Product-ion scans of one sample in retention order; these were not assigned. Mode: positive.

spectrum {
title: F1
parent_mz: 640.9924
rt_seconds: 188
132.9280; 57.13 | 175.0813; 71.44 | 211.0106; 52.39 | 232.9227; 54.79
244.8923; 40.48 | 248.9191; 42.85 | 314.0133; 78.56 | 360.7148; 40.48
370.9501; 40.48 | 388.8191; 47.61 | 392.9900; 45.24 | 393.9679; 47.61
416.1676; 42.85 | 418.9437; 100.00 | 421.1082; 47.61 | 427.0143; 59.52
444.3326; 50.00 | 456.4567; 83.35 | 462.9337; 64.31 | 501.9902; 59.52
511.9865; 54.79 | 517.9963; 40.48 | 518.9891; 40.48 | 556.4114; 40.48
570.6168; 52.39 | 605.9634; 64.31 | 632.8758; 52.39 | 634.3629; 61.91
}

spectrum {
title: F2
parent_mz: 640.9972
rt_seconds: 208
86.0951; 59.97 | 197.0334; 56.64 | 199.0240; 83.32 | 244.9473; 73.32
247.9210; 96.66 | 262.1468; 66.64 | 263.8984; 59.97 | 266.9490; 100.00
269.1535; 69.98 | 311.9459; 79.99 | 315.9234; 73.32 | 317.2151; 59.97
379.9178; 69.98 | 389.0565; 63.31 | 413.9792; 83.32 | 414.9519; 63.31
449.9188; 63.31 | 506.0194; 66.64 | 511.0232; 59.97 | 526.5032; 69.98
548.0347; 76.65 | 565.2382; 69.98 | 582.0261; 83.32 | 592.2301; 86.66
602.8626; 56.64 | 604.0070; 56.64 | 628.3163; 79.99 | 629.2843; 66.64
}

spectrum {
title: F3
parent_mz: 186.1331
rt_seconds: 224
75.0275; 4.73 | 107.0495; 6.76 | 123.9430; 4.05 | 127.0927; 4.50
129.9541; 4.05 | 134.9629; 6.53 | 143.9682; 7.21 | 145.1041; 24.33
161.9707; 8.56 | 162.0079; 4.96 | 163.1157; 100.00 | 163.9405; 4.50
167.1028; 4.28 | 181.1266; 11.71 | 186.1316; 7.66
}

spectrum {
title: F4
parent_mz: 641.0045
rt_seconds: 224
115.0708; 30.88 | 185.0892; 61.77 | 209.0508; 30.88 | 221.0769; 35.30
225.9294; 29.42 | 285.9749; 35.30 | 298.9810; 38.23 | 308.9752; 33.81
328.8750; 41.19 | 337.1037; 25.00 | 345.1529; 32.35 | 357.8462; 32.35
366.9858; 32.35 | 392.8841; 25.00 | 434.1532; 30.88 | 453.0918; 25.00
455.9817; 41.19 | 460.9665; 32.35 | 502.1216; 25.00 | 503.8244; 32.35
513.9475; 33.81 | 518.8978; 32.35 | 552.9852; 39.70 | 602.0298; 91.16
603.0807; 32.35 | 608.9313; 38.23 | 639.0365; 25.00 | 640.9951; 100.00
}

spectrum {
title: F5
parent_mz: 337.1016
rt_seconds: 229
88.9946; 7.80 | 112.9922; 6.41 | 140.9879; 8.07 | 158.9585; 6.68
192.1031; 9.19 | 209.0504; 4.74 | 219.0570; 5.85 | 240.9320; 7.52
254.2475; 4.46 | 256.9202; 5.01 | 262.8830; 4.46 | 265.1479; 6.41
273.0099; 4.46 | 276.8855; 8.07 | 281.0266; 7.52 | 281.1151; 5.85
290.0035; 7.80 | 291.0393; 6.13 | 294.8671; 5.29 | 298.1242; 9.75
299.0612; 5.85 | 299.2062; 5.57 | 317.0477; 6.68 | 317.0905; 4.46
335.1204; 6.41 | 335.1863; 5.01 | 335.2288; 5.85 | 337.1049; 100.00
}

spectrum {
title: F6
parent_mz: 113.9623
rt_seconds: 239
89.9520; 5.80 | 90.9474; 32.47 | 97.0247; 4.41 | 113.9631; 100.00
}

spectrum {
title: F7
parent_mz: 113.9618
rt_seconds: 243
90.9025; 4.53 | 90.9473; 31.54 | 100.9409; 14.47 | 108.9557; 3.45
113.9628; 100.00
}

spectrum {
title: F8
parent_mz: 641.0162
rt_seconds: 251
80.9510; 57.76 | 171.0783; 53.32 | 202.9542; 100.00 | 274.9309; 77.78
279.9293; 60.01 | 282.9867; 62.21 | 287.0840; 55.57 | 295.0492; 62.21
310.9998; 62.21 | 381.7201; 62.21 | 410.8991; 48.88 | 465.6648; 53.32
477.0627; 46.66 | 507.1201; 57.76 | 508.8174; 55.57 | 510.9867; 53.32
522.9610; 86.67 | 523.5816; 57.76 | 528.6146; 73.34 | 542.5580; 46.66
569.0120; 73.34 | 583.5413; 57.76 | 584.8991; 51.12 | 594.1772; 51.12
597.2806; 55.57 | 618.5237; 66.65 | 622.0240; 91.11 | 630.9695; 53.32
}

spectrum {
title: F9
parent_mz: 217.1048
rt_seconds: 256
77.0349; 8.97 | 146.9959; 6.21 | 149.9417; 5.52 | 156.0651; 5.86
160.0689; 10.00 | 176.9455; 8.62 | 177.0248; 7.93 | 181.1290; 5.52
193.0030; 10.69 | 196.1407; 7.93 | 201.0188; 7.24 | 217.1065; 100.00
}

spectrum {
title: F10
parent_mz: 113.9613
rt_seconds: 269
90.9440; 32.10 | 97.0541; 4.51 | 98.9430; 5.63 | 100.9448; 25.07
108.9577; 6.76 | 111.0127; 7.32 | 113.9619; 100.00
}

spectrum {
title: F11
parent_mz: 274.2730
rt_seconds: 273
84.9587; 7.74 | 162.0532; 12.07 | 183.0228; 7.74 | 189.0021; 5.57
207.0540; 6.19 | 224.8301; 7.12 | 230.0757; 8.98 | 233.0749; 6.19
234.9635; 6.19 | 241.0718; 5.26 | 245.0201; 10.53 | 253.0510; 7.12
261.1109; 5.57 | 274.2715; 100.00
}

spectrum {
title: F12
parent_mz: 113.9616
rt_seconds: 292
90.9454; 72.12 | 100.9421; 17.21 | 108.9535; 5.47 | 113.9625; 100.00
}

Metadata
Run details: a blank or control run
